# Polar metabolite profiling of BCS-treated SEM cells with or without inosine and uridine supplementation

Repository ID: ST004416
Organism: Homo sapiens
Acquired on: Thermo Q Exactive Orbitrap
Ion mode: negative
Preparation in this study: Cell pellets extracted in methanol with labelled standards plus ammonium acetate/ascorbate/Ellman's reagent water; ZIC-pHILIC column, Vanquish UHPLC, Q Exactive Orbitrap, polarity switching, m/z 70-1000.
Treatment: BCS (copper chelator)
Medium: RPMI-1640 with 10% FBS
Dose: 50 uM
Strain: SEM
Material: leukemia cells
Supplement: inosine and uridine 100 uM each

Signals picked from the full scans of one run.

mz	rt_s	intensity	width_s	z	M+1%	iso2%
302.052	843	3.4e5	11	-	-	-
278.998	843	1.8e5	10	-	-	-
174.109	843	1.8e5	29	-	-	-
207.016	843	1.4e5	11	-	-	-
274.950	843	1.3e5	16	-	-	-
339.057	843	1.3e5	12	-	-	-
203.021	843	1.1e5	13	-	-	-
356.976	843	1.1e5	14	-	-	-
174.964	843	1.0e5	11	-	-	-
175.036	843	9.5e4	12	-	-	-
146.019	843	9.3e4	13	-	-	-
294.974	843	8.2e4	10	-	-	-
333.066	843	6.8e4	8	-	-	-
175.038	843	6.3e4	10	-	-	-
201.022	843	5.9e4	12	-	-	-
341.073	843	4.7e4	19	-	-	-
278.002	843	4.3e4	14	-	-	-
562.971	843	4.2e4	30	-	-	-
116.008	843	4.1e4	25	-	-	-
272.992	843	3.9e4	19	-	-	-
206.031	843	3.9e4	78	-	-	-
311.061	843	3.8e4	8	-	-	-
124.009	843	3.7e4	7	-	-	-
123.058	843	2.8e4	17	-	-	-
130.052	843	2.3e4	13	-	-	-
213.187	843	2.2e4	20	-	-	-
174.966	845	4.2e4	11	-	-	-
173.047	845	3.2e4	64	-	-	-
355.980	845	3.1e4	15	-	-	-
241.218	845	2.9e4	36	-	-	-
199.026	845	2.4e4	23	-	-	-
153.993	845	2.2e4	16	-	-	-
184.026	845	2.2e4	13	-	-	-
167.019	845	1.9e4	7	-	-	-
138.095	846	1.4e5	24	-	-	-
134.896	846	1.1e5	34	-	-	-
136.893	846	3.8e4	53	-	-	-
263.041	846	2.5e4	22	-	-	-
399.014	846	2.3e4	7	-	-	-
280.983	846	2.3e4	18	-	-	-
139.011	846	2.3e4	18	-	-	-
243.180	846	2.2e4	8	-	-	-
263.475	847	2.6e4	27	-	-	-
341.109	847	2.1e4	12	-	-	-
205.095	848	7.2e4	30	-	-	-
229.959	848	2.8e4	5	-	-	-
129.021	849	1.3e6	19	-	-	-
112.989	849	2.4e5	14	-	-	-
157.015	849	7.0e4	53	-	-	-
301.051	849	4.9e4	31	-	-	-
164.985	849	2.6e4	50	-	-	-
194.907	851	8.9e5	109	-	-	-
80.965	851	7.4e5	29	-	-	-
116.930	851	5.3e5	75	-	-	-
99.009	851	5.1e5	69	-	-	-
277.056	851	1.9e5	14	1	14	-
117.930	851	7.0e4	49	-	-	-
256.978	851	3.5e4	17	-	-	-
245.087	851	3.2e4	30	-	-	-
210.932	851	3.1e4	45	-	-	-
273.942	851	2.6e4	12	-	-	-
334.998	851	2.5e4	28	-	-	-
108.023	851	2.4e4	17	-	-	-
371.974	851	2.1e4	6	-	-	-
224.057	851	2.1e4	14	-	-	-
206.047	851	2.0e4	7	-	-	-
259.046	852	1.7e5	17	1	12	-
255.985	852	4.4e4	14	-	-	-
180.031	852	3.0e4	63	-	-	-
118.010	852	2.6e4	22	-	-	-
403.052	852	2.4e4	12	-	-	-
261.025	852	2.4e4	16	-	-	-
303.062	852	1.8e4	8	-	-	-
149.010	853	5.6e4	16	-	-	-
112.939	853	3.1e4	14	-	-	-
442.962	853	2.2e4	14	-	-	-
365.009	854	2.4e4	18	-	-	-
216.052	854	2.4e4	24	-	-	-
114.935	855	3.2e4	35	-	-	-
83.025	855	2.0e4	13	-	-	-
254.982	857	7.0e5	18	-	-	-
427.958	857	3.2e4	76	-	-	-
245.030	857	2.2e4	10	-	-	-
235.122	857	2.1e4	14	-	-	-
335.026	857	2.0e4	8	-	-	-
216.993	858	2.6e4	65	-	-	-
504.930	858	2.3e4	19	-	-	-
269.131	858	2.1e4	10	-	-	-
80.965	859	8.0e5	7	-	-	-
100.012	859	3.0e4	78	-	-	-
229.959	859	2.4e4	42	-	-	-
102.020	859	2.2e4	14	-	-	-
194.988	859	2.0e4	16	-	-	-
215.986	859	2.0e4	11	-	-	-
215.014	859	2.0e4	6	-	-	-
197.098	859	1.9e4	11	-	-	-
119.000	860	1.9e5	16	-	-	-
167.995	860	2.6e4	20	-	-	-
190.984	860	2.5e4	12	-	-	-
219.042	860	2.5e4	64	-	-	-
